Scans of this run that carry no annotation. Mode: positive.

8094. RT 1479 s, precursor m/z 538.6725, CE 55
(59.025 84)
(175.800 97)
(355.018 100)
(355.142 89)
(368.052 91)

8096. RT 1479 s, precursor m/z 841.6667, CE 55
(59.116 78)
(69.659 77)
(70.079 100)
(82.785 82)
(99.600 92)
(105.343 92)
(127.131 83)
(147.727 87)
(235.414 92)
(240.465 90)
(329.528 96)

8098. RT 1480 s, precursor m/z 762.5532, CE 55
(69.884 87)
(165.858 93)
(227.230 92)
(268.787 91)
(270.090 91)
(407.310 95)
(422.917 95)
(519.173 100)
(556.787 96)

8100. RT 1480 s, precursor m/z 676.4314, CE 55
(57.281 100)
(65.667 93)
(76.856 98)
(79.328 88)
(101.384 99)
(121.264 96)
(133.603 98)
(136.452 87)
(137.907 94)
(253.388 94)

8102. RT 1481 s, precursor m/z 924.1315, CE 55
(83.969 71)
(136.901 72)
(235.866 95)
(284.081 100)
(417.685 89)
(702.551 87)

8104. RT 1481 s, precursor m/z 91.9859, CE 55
(53.417 77)
(56.583 70)
(58.271 80)
(62.845 84)
(78.394 77)
(83.337 84)
(91.987 100)

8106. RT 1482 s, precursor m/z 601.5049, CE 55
(57.348 70)
(58.802 67)
(61.466 74)
(65.753 74)
(131.180 76)
(241.224 85)
(427.952 100)
(577.125 82)

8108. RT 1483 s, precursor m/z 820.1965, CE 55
(97.898 87)
(154.097 78)
(242.915 96)
(287.706 92)
(305.956 100)
(573.004 90)
(669.322 95)
(738.456 90)

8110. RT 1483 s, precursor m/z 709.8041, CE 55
(122.116 81)
(164.151 76)
(215.841 79)
(217.828 80)
(489.437 87)
(555.204 88)
(621.550 86)
(630.015 100)

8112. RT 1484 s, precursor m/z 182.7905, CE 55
(63.654 73)
(81.519 100)
(92.249 92)
(147.631 80)

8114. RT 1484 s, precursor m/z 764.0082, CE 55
(220.854 75)
(227.279 84)
(289.734 85)
(352.118 97)
(488.975 77)
(512.916 77)
(599.703 86)
(701.565 78)
(710.697 100)

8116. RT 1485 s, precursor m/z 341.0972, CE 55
(85.090 83)
(88.999 89)
(124.727 100)
(133.812 97)
(226.864 100)
(230.550 87)

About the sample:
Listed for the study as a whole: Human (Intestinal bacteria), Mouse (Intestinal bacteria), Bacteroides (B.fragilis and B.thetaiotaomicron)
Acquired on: Thermo Q-Exactive HF
Preparation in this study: Microbial cells quenched; polyamines Fmoc-derivatized and run on C18 LC-HRMS (positive); polar extracts (MTBE/water) run on ZIC-pHILIC, Q-Exactive HF, 24 h 13C-inulin incubation.
This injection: method: Fmoc-derivatization-LC-HRMS; material: culture medium supernatant; treatment: 13C-labelled inulin tracer; time: 24 h
Data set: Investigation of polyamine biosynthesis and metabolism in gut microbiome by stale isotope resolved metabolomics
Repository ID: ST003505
